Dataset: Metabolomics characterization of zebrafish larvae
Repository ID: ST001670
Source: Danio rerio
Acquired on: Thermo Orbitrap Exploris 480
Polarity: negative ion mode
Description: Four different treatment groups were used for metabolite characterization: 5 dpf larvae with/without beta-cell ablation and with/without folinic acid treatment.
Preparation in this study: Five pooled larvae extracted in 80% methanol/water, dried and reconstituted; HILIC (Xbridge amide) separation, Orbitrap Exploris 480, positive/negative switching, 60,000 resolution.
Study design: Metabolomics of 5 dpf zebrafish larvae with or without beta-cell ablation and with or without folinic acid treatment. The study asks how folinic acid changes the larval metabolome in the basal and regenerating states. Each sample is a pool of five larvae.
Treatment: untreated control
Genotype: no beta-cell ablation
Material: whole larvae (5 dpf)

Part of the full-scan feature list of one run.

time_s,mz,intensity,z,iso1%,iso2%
404,423.140,5.5e4,-,-,-
404,202.091,5.5e4,-,-,-
405,89.024,3.9e5,-,-,-
405,195.992,1.8e5,-,-,-
405,246.075,1.6e5,-,-,-
405,178.053,1.3e5,-,-,-
405,215.067,8.9e4,-,-,-
405,714.192,8.9e4,-,-,-
405,165.068,7.9e4,-,-,-
405,314.019,7.4e4,-,-,-
405,157.014,1.0e5,-,-,-
405,351.133,9.4e4,-,-,-
406,116.929,3.7e5,-,-,-
406,517.205,3.1e5,1,22,-
406,147.030,3.0e5,-,-,-
406,301.098,2.8e5,-,-,-
406,242.078,1.5e5,-,-,-
406,171.066,1.5e5,-,-,-
406,201.077,1.2e5,-,-,-
406,171.030,1.2e5,-,-,-
406,143.035,7.3e4,-,-,-
406,236.953,6.9e4,-,-,-
406,94.981,5.6e4,-,-,-
406,343.123,5.5e4,-,-,-
407,88.004,5.0e5,-,-,-
407,128.035,4.5e5,-,-,-
407,163.025,1.3e5,-,-,-
407,208.935,1.1e5,-,-,-
407,328.188,9.3e4,-,-,-
407,231.135,7.7e4,-,-,-
407,185.082,5.5e4,-,-,-
407,194.906,2.2e5,-,-,-
407,254.100,1.0e5,-,-,-
408,227.140,2.4e5,1,18,-
408,317.073,2.0e5,-,-,-
408,108.029,1.8e5,-,-,-
408,172.958,1.5e5,-,-,-
408,317.148,1.2e5,-,-,-
408,242.034,9.4e4,-,-,-
408,317.092,8.7e4,-,-,-
408,119.017,7.8e4,-,-,-
408,279.075,6.8e4,-,-,-
408,305.081,5.8e4,-,-,-
409,226.075,4.8e5,-,-,-
409,269.055,3.8e5,-,-,-
409,283.164,2.2e5,-,-,-
409,212.090,2.1e5,-,-,-
409,196.064,2.1e5,-,-,-
409,137.105,1.9e5,-,-,-
409,158.082,1.6e5,-,-,-
409,297.090,1.5e5,-,-,-
409,268.122,1.5e5,-,-,-
409,280.086,1.1e5,-,-,-
409,271.052,1.0e5,-,-,-
409,195.075,8.5e4,-,-,-
409,255.084,7.2e4,-,-,-
409,268.105,6.3e4,-,-,-
409,196.994,6.1e4,-,-,-
409,404.107,5.7e4,-,-,-
409,105.038,2.4e5,-,-,-
409,346.066,2.3e5,1,15,-
409,167.011,8.9e4,-,-,-
409,149.028,8.4e4,-,-,-
409,203.067,7.8e4,-,-,-
409,196.090,6.1e4,-,-,-
410,152.986,3.5e5,-,-,-
410,254.090,1.3e5,-,-,-
410,187.073,1.0e5,-,-,-
410,224.023,6.6e4,-,-,-
411,313.043,4.3e5,1,12,-
411,266.946,2.3e5,1,16,-
411,282.941,1.9e5,-,-,-
411,359.048,1.4e5,-,-,-
411,318.059,1.4e5,-,-,-
411,528.755,1.1e5,2,63,-
411,194.013,1.0e5,-,-,-
411,320.098,9.0e4,-,-,-
411,122.000,9.9e4,-,-,-
411,130.081,8.6e4,-,-,-
411,423.686,6.9e4,-,-,-
411,281.045,6.1e4,-,-,-
411,353.056,6.1e4,-,-,-
411,262.998,5.9e4,-,-,-
411,376.122,5.5e4,-,-,-
412,166.003,1.5e5,-,-,-
412,334.042,1.3e5,-,-,-
412,333.034,7.6e4,-,-,-
413,357.031,4.4e5,1,10,-
413,426.109,4.0e5,1,15,-
413,381.124,1.4e5,-,-,-
413,124.015,1.1e5,-,-,-
413,249.024,9.3e4,-,-,-
413,364.092,8.4e4,-,-,-
413,235.009,7.8e4,-,-,-
414,168.018,4.4e5,-,-,-
414,127.001,2.4e5,-,-,-
414,424.122,1.0e5,-,-,-
414,373.005,8.9e4,-,-,-
414,411.127,7.7e4,-,-,-
414,455.129,5.8e4,-,-,-
